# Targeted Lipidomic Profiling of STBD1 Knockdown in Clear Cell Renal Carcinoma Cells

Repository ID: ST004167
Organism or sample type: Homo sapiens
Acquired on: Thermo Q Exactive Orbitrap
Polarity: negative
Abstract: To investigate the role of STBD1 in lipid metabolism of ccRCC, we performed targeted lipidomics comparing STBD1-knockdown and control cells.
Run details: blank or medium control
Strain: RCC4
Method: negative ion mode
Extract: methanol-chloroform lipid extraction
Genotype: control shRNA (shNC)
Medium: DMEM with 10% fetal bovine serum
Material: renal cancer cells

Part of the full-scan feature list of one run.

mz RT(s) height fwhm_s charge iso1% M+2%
953.5376 460 5.3e4 8 - - -
960.5206 460 4.0e4 11 - - -
883.4937 460 2.8e4 16 - - -
1021.5254 460 2.7e4 7 - - -
951.4803 460 2.7e4 16 1 60 -
1096.4951 460 1.5e4 8 - - -
871.5345 461 6.0e4 6 - - -
847.5353 461 5.5e4 8 1 54 -
222.8779 461 1.7e4 11 - - -
233.1546 461 1.7e4 98 - - -
209.0819 461 1.5e4 37 - - -
207.0661 461 1.5e4 10 - - -
345.1923 461 1.4e4 23 - - -
385.9390 461 1.3e4 12 - - -
247.9829 461 1.1e4 29 - - -
1382.8171 463 5.9e4 6 1 57 -
771.5175 463 3.6e4 18 1 71 -
1191.7689 463 2.5e4 10 - - -
821.5688 463 2.5e4 6 - - -
699.4785 463 2.3e4 8 - - -
434.8624 463 1.5e4 31 - - -
718.5483 465 7.6e4 7 - - -
897.5508 465 6.8e4 10 1 65 -
808.5138 465 6.3e4 6 1 54 -
776.5277 465 5.5e4 8 - - -
708.5191 465 5.1e4 15 - - -
1109.6958 465 3.5e4 7 - - -
213.0149 465 1.9e4 28 - - -
227.1650 465 1.7e4 47 - - -
265.9509 465 1.3e4 39 - - -
655.4221 466 1.0e5 6 1 39 -
762.5307 466 1.0e5 13 1 38 15
915.5998 466 9.0e4 6 1 55 -
911.4992 466 6.3e4 10 - - -
1208.7697 466 5.8e4 6 1 38 -
1243.7432 466 5.4e4 6 1 106 53
918.5479 466 5.2e4 8 - - -
752.5389 466 5.2e4 16 - - -
979.4881 466 3.4e4 8 - - -
1045.4839 466 2.7e4 6 - - -
253.1445 466 2.1e4 8 - - -
1054.5227 466 2.0e4 8 - - -
205.8394 466 1.8e4 41 - - -
257.8193 466 1.8e4 26 - - -
207.1387 466 1.3e4 39 - - -
909.5096 468 6.9e4 16 - - -
936.5210 468 2.6e4 5 - - -
831.4930 468 2.3e4 8 - - -
267.1967 468 2.0e4 10 - - -
265.8509 468 1.8e4 52 - - -
225.1130 468 1.8e4 72 - - -
214.7828 468 1.3e4 13 - - -
1058.6409 469 1.1e5 8 - - -
868.5333 469 4.2e4 11 - - -
729.5603 471 4.3e4 8 - - -
807.5285 473 1.2e5 10 - - -
727.5631 473 1.1e5 8 - - -
1002.4685 473 1.0e5 10 1 53 -
860.5011 473 1.0e5 8 - - -
907.4515 473 9.6e4 8 - - -
1572.0695 473 8.6e4 7 - - -
1006.4772 473 7.7e4 8 - - -
1074.4648 473 6.8e4 11 - - -
1148.4712 473 6.5e4 11 1 57 -
1043.4259 473 6.4e4 10 - - -
219.8451 473 6.2e4 71 - - -
306.9378 473 4.5e4 19 - - -
215.8682 473 4.4e4 15 - - -
838.5180 473 4.3e4 8 - - -
271.1917 473 4.2e4 36 - - -
229.1807 473 3.5e4 13 - - -
229.9203 473 3.5e4 15 - - -
315.2540 473 3.3e4 23 - - -
378.1538 473 3.2e4 16 - - -
257.1393 473 2.9e4 13 - - -
227.0924 473 2.3e4 28 - - -
1080.4823 474 1.2e5 10 1 64 -
840.4694 474 1.0e5 10 - - -
825.5230 474 9.6e4 7 - - -
1410.2615 474 9.4e4 13 - - -
839.4639 474 8.6e4 8 - - -
975.4380 474 8.3e4 10 1 51 -
844.5177 474 6.6e4 16 - - -
922.5125 474 6.1e4 8 - - -
221.1543 474 5.5e4 8 - - -
221.8422 474 5.1e4 31 - - -
299.2594 474 4.7e4 11 - - -
215.1648 474 3.7e4 15 - - -
215.0924 474 2.8e4 19 - - -
225.1492 474 2.4e4 19 - - -
875.5143 476 7.8e4 8 - - -
859.5336 476 7.5e4 10 - - -
1070.4532 476 3.3e4 13 - - -
238.8914 476 3.2e4 21 - - -
201.1491 476 2.6e4 18 - - -
327.2179 476 2.2e4 19 - - -
977.5376 478 8.9e4 6 - - -
315.8337 478 3.0e4 7 - - -
788.5463 479 8.0e4 26 1 48 -
650.8684 479 3.0e4 10 - - -
504.8651 479 2.5e4 6 - - -
830.4953 481 9.7e4 8 1 65 22
898.4827 481 6.1e4 6 - - -
578.8689 481 3.5e4 6 - - -
680.4869 482 3.8e4 6 - - -
971.5080 484 7.9e4 8 1 54 -
283.1704 484 5.2e4 45 - - -
961.4834 484 4.8e4 5 - - -
210.9492 484 3.8e4 19 - - -
381.2802 484 2.8e4 8 - - -
868.5302 484 2.4e4 8 - - -
873.5119 486 1.1e5 6 - - -
1042.5909 486 1.1e5 6 - - -
941.4986 486 9.5e4 6 - - -
918.5482 486 9.4e4 8 1 38 -
1087.5031 486 8.3e4 6 1 44 -
1039.4973 486 7.0e4 7 - - -
229.1442 486 5.8e4 45 - - -
1081.4855 486 5.7e4 10 - - -
1009.4861 486 5.2e4 6 - - -
1110.5768 486 5.2e4 6 - - -
201.0764 486 4.3e4 10 - - -
1077.4728 486 4.2e4 6 - - -
221.0244 486 3.8e4 8 - - -
269.1547 486 3.4e4 11 - - -
213.1492 486 1.8e4 8 - - -
764.5557 487 9.8e4 10 - - -
873.5502 487 8.1e4 6 - - -
892.4896 487 7.9e4 8 - - -
964.5746 487 6.0e4 6 - - -
341.2334 487 5.3e4 16 - - -
582.8811 487 5.2e4 13 - - -
239.9028 489 1.1e5 11 - - -
738.5083 489 1.1e5 8 - - -
924.4987 489 1.0e5 6 - - -
242.9433 489 9.7e4 18 - - -
761.5335 489 8.1e4 8 1 78 -
383.3531 489 7.7e4 13 - - -
745.4841 489 6.0e4 11 - - -
225.8968 489 6.0e4 16 - - -
377.2727 489 4.7e4 8 - - -
247.1186 489 4.7e4 16 - - -
220.1463 489 4.3e4 11 - - -
289.8855 489 3.8e4 24 - - -
514.2757 490 1.2e5 8 - - -
547.2338 490 1.1e5 6 - - -
856.5109 490 1.1e5 10 - - -
242.1759 490 9.8e4 13 - - -
208.0649 490 7.3e4 13 - - -
396.8912 490 7.3e4 14 - - -
239.9491 490 6.7e4 21 - - -
491.3597 490 4.3e4 26 - - -
226.9656 490 4.1e4 11 - - -
241.1807 490 3.4e4 41 - - -
799.6285 492 9.5e4 8 - - -
997.5243 492 7.8e4 11 - - -
954.4916 492 7.1e4 11 - - -
699.4786 492 7.1e4 11 - - -
896.6172 492 7.0e4 8 - - -
473.3065 492 4.9e4 32 - - -
943.5059 494 9.2e4 14 - - -
1520.2793 494 8.6e4 7 - - -
1089.5106 494 8.5e4 11 - - -
944.5627 494 6.4e4 11 - - -
787.5487 494 3.8e4 13 - - -
271.2279 495 8.5e4 31 - - -
849.6184 495 7.7e4 10 - - -
867.6154 495 7.6e4 7 - - -
1122.5754 495 7.4e4 10 - - -
899.5646 495 5.7e4 8 - - -
834.6062 495 5.3e4 11 - - -
227.1285 495 4.4e4 63 - - -
1054.5871 497 1.1e5 10 - - -
979.5534 497 9.9e4 6 - - -
659.5136 497 9.3e4 8 - - -
773.5810 497 8.0e4 10 - - -
361.1636 497 7.3e4 29 - - -
311.2230 497 5.3e4 45 - - -
256.9551 499 1.2e5 47 - - -
834.5005 500 1.1e5 10 - - -
906.5032 500 4.2e4 8 - - -
1048.4943 502 8.7e4 15 1 50 -
830.4948 502 8.1e4 6 - - -
783.5886 502 7.6e4 6 - - -
902.4915 502 6.9e4 16 - - -
970.4777 502 5.6e4 15 - - -
1116.4815 502 5.5e4 8 - - -
1042.4775 502 4.3e4 6 - - -
850.4854 502 4.3e4 10 - - -
836.5018 502 3.9e4 6 - - -
248.9863 502 2.7e4 6 - - -
326.2207 502 2.5e4 8 - - -
782.4964 503 9.4e4 8 - - -
716.5236 503 8.5e4 18 1 45 -
962.5348 503 6.6e4 11 - - -
828.5082 503 4.3e4 8 - - -
306.9376 503 2.9e4 8 - - -
836.5806 505 8.3e4 15 1 43 -
514.8935 505 3.3e4 10 - - -
924.4588 507 1.1e5 8 - - -
883.4922 507 5.2e4 13 - - -
974.4889 507 4.0e4 20 - - -
204.9398 507 3.8e4 10 - - -
793.5354 508 7.0e4 24 - - -
299.2594 508 3.2e4 28 - - -
255.2329 508 2.8e4 29 - - -
512.1670 508 2.8e4 28 - - -
261.1343 510 6.8e4 45 - - -
988.5510 510 5.7e4 13 - - -
367.2643 510 5.6e4 26 - - -
306.9193 510 5.2e4 29 - - -
762.5213 510 4.5e4 8 - - -
213.1128 510 4.2e4 58 - - -
247.1185 510 4.0e4 29 - - -
814.4998 511 1.1e5 10 - - -
378.9185 511 1.0e5 29 - - -
520.9105 511 9.6e4 13 - - -
310.9311 511 8.9e4 8 - - -
238.9315 511 6.0e4 18 - - -
940.5423 511 5.5e4 20 - - -
257.1757 511 4.4e4 31 - - -
210.9492 511 4.0e4 29 - - -
211.0973 511 2.5e4 20 - - -
689.5599 513 1.1e5 7 - - -
739.5518 513 8.5e4 6 - - -
807.5403 513 6.8e4 7 - - -
742.5423 513 5.9e4 20 - - -
446.9064 513 4.7e4 31 - - -
221.0244 513 4.3e4 16 - - -
1021.5311 513 3.9e4 12 - - -
953.5432 515 9.1e4 10 - - -
834.5645 515 7.4e4 12 1 71 -
946.5804 515 6.5e4 7 - - -
1074.5096 515 5.6e4 15 1 64 -
875.5272 515 5.1e4 8 - - -
863.5596 515 4.9e4 10 - - -
904.6082 515 4.8e4 13 1 60 -
996.4927 515 4.3e4 10 - - -
339.2330 515 4.0e4 33 - - -
233.1029 515 3.0e4 15 - - -
207.1386 515 2.1e4 6 - - -
792.5316 516 9.9e4 18 - - -
860.5184 516 8.1e4 8 1 34 34
928.5075 516 6.8e4 10 - - -
824.4684 516 4.2e4 8 - - -
222.8780 516 2.0e4 11 - - -
749.5342 518 1.1e5 15 - - -
756.4802 518 7.5e4 10 1 61 -
790.5012 518 5.6e4 8 - - -
764.5483 518 5.2e4 6 1 77 -
696.4982 518 4.5e4 10 - - -
876.4990 518 4.0e4 13 - - -
514.8931 518 3.4e4 13 - - -
822.5632 518 2.6e4 11 - - -
315.2544 518 1.8e4 10 - - -
1091.5286 520 8.9e4 7 - - -
874.4825 520 4.7e4 6 - - -
911.5667 520 4.6e4 7 - - -
860.5816 520 3.0e4 7 - - -
858.4862 520 3.0e4 8 - - -
985.5282 520 2.5e4 13 - - -
255.1600 520 2.2e4 11 - - -
421.2268 520 2.0e4 8 - - -
368.8897 520 2.0e4 13 - - -
231.9172 520 1.9e4 11 - - -
275.8795 520 1.8e4 11 - - -
233.1545 520 1.3e4 8 - - -
806.4960 521 1.0e5 8 1 50 -
770.5793 521 1.0e5 6 - - -
808.5110 521 6.4e4 21 - - -
1100.5248 521 5.3e4 10 1 54 -
819.5514 521 4.7e4 8 - - -
1076.6381 521 4.3e4 8 - - -
312.2052 521 3.2e4 11 - - -
491.3598 521 2.8e4 15 - - -
1022.5085 521 2.7e4 6 - - -
768.5567 521 2.5e4 10 1 58 -
264.0303 521 2.0e4 15 - - -
1032.5384 523 6.7e4 10 1 76 -
313.2387 523 6.4e4 101 - - -
843.5371 523 6.1e4 10 - - -
886.5337 523 5.7e4 7 - - -
818.5453 523 5.6e4 8 - - -
221.8421 523 4.1e4 31 - - -
986.4608 523 3.6e4 8 - - -
954.5221 523 3.0e4 8 - - -
255.1966 523 2.6e4 13 - - -
225.1129 523 2.5e4 11 - - -
315.8336 523 2.2e4 11 - - -
205.8392 523 1.7e4 10 - - -
267.8482 523 1.6e4 8 - - -
214.1445 523 1.5e4 8 - - -
850.4838 525 9.6e4 8 1 42 -
761.5823 525 9.2e4 8 1 48 27
918.4724 525 5.4e4 10 - - -
215.8682 525 3.8e4 15 - - -
442.8942 525 3.5e4 13 - - -
362.9405 525 3.1e4 15 - - -
201.0765 525 2.9e4 20 - - -
201.1492 525 2.8e4 10 - - -
378.1534 525 1.9e4 10 - - -
1090.4965 525 1.7e4 10 - - -
257.8193 525 1.7e4 8 - - -
801.5671 526 8.3e4 6 - - -
219.8450 526 7.9e4 31 - - -
822.4822 526 5.2e4 7 - - -
820.5498 526 3.1e4 13 - - -
972.5476 526 2.4e4 10 - - -
795.5958 531 7.4e4 13 - - -
297.2437 533 7.5e4 30 - - -
857.5632 534 1.1e5 19 - - -
924.5536 536 1.1e5 19 - - -
923.5492 537 1.1e5 21 - - -
995.5496 537 7.7e4 19 - - -
979.5701 539 6.5e4 6 - - -
882.4883 539 5.1e4 6 - - -
256.9551 540 1.1e5 18 - - -
955.5531 540 1.0e5 5 - - -
991.5372 540 7.3e4 10 1 76 -
897.5669 540 5.2e4 11 - - -
882.5784 540 4.4e4 10 - - -
917.5603 540 3.8e4 10 - - -
249.1491 542 4.3e4 8 - - -
923.5867 542 3.8e4 8 - - -
230.9555 542 2.8e4 19 - - -
884.5643 544 1.1e5 13 1 53 -
1278.4766 544 6.5e4 11 - - -
1137.5404 544 5.3e4 13 - - -
822.4835 544 4.4e4 7 - - -
870.5460 544 3.7e4 11 - - -
862.5967 544 2.4e4 8 - - -
335.8914 544 2.4e4 8 - - -
875.5678 545 8.6e4 7 - - -
968.4844 545 5.5e4 7 - - -
707.5232 545 5.4e4 8 - - -
646.4818 545 4.2e4 7 - - -
229.9203 545 3.4e4 24 - - -
279.8567 545 3.1e4 18 - - -
231.8707 545 3.0e4 21 - - -
315.2540 545 2.9e4 24 - - -
207.0660 545 2.9e4 23 - - -
247.9828 545 1.5e4 10 - - -
826.5650 547 7.1e4 6 - - -
452.9230 547 5.8e4 24 - - -
491.3595 547 5.6e4 19 - - -
378.9185 547 5.1e4 26 - - -
215.8681 547 3.3e4 24 - - -
299.2592 547 3.0e4 26 - - -
362.9409 547 2.4e4 11 - - -
913.5147 548 1.1e5 8 1 51 -
981.5027 548 6.8e4 6 - - -
880.5679 548 6.5e4 10 1 80 -
219.8451 548 5.9e4 26 - - -
835.4973 548 4.5e4 11 - - -
752.5314 548 3.0e4 11 - - -
241.9461 548 2.0e4 20 - - -
767.5101 550 7.3e4 7 - - -
830.5521 550 7.1e4 16 1 48 -
948.5483 550 4.0e4 10 1 95 -
898.5409 550 4.0e4 15 - - -
283.1704 550 3.6e4 26 - - -
442.8943 550 2.8e4 11 - - -
202.9389 550 2.5e4 26 - - -
763.5987 550 2.5e4 7 - - -
786.5660 552 8.3e4 21 - - -
920.4581 552 6.4e4 8 1 52 -
1135.5158 552 5.9e4 8 - - -
921.5241 552 5.5e4 8 1 75 -
989.5124 552 4.7e4 7 - - -
906.5845 552 4.6e4 11 1 47 -
702.5421 552 2.5e4 11 - - -
1067.5268 553 9.8e4 10 1 59 -
848.4582 553 9.7e4 8 1 65 -
834.5278 553 7.9e4 11 1 55 -
740.4858 553 5.8e4 8 1 59 -
852.4711 553 5.8e4 8 - - -
474.2860 553 5.3e4 13 - - -
904.4851 553 3.3e4 10 - - -
378.1534 553 2.4e4 10 - - -
215.0921 553 2.2e4 20 - - -
299.2227 553 2.0e4 20 - - -
214.1446 553 1.9e4 15 - - -
752.5230 555 9.0e4 5 - - -
916.4470 555 6.6e4 8 - - -
994.4628 555 6.3e4 10 - - -
988.4452 555 5.3e4 11 - - -
1459.7996 555 5.0e4 10 - - -
339.2330 555 4.7e4 28 - - -
1062.4511 555 4.7e4 10 - - -
878.4852 555 4.5e4 10 - - -
902.5109 555 4.3e4 20 - - -
204.9399 555 3.5e4 23 - - -
421.2268 555 2.7e4 23 - - -
862.5599 555 2.2e4 13 - - -
289.8857 555 2.0e4 10 - - -
243.9529 555 2.0e4 15 - - -
1265.9821 555 1.8e4 15 - - -
934.6474 557 1.2e5 6 - - -
842.5923 557 8.3e4 23 - - -
1020.4786 557 7.3e4 8 1 55 -
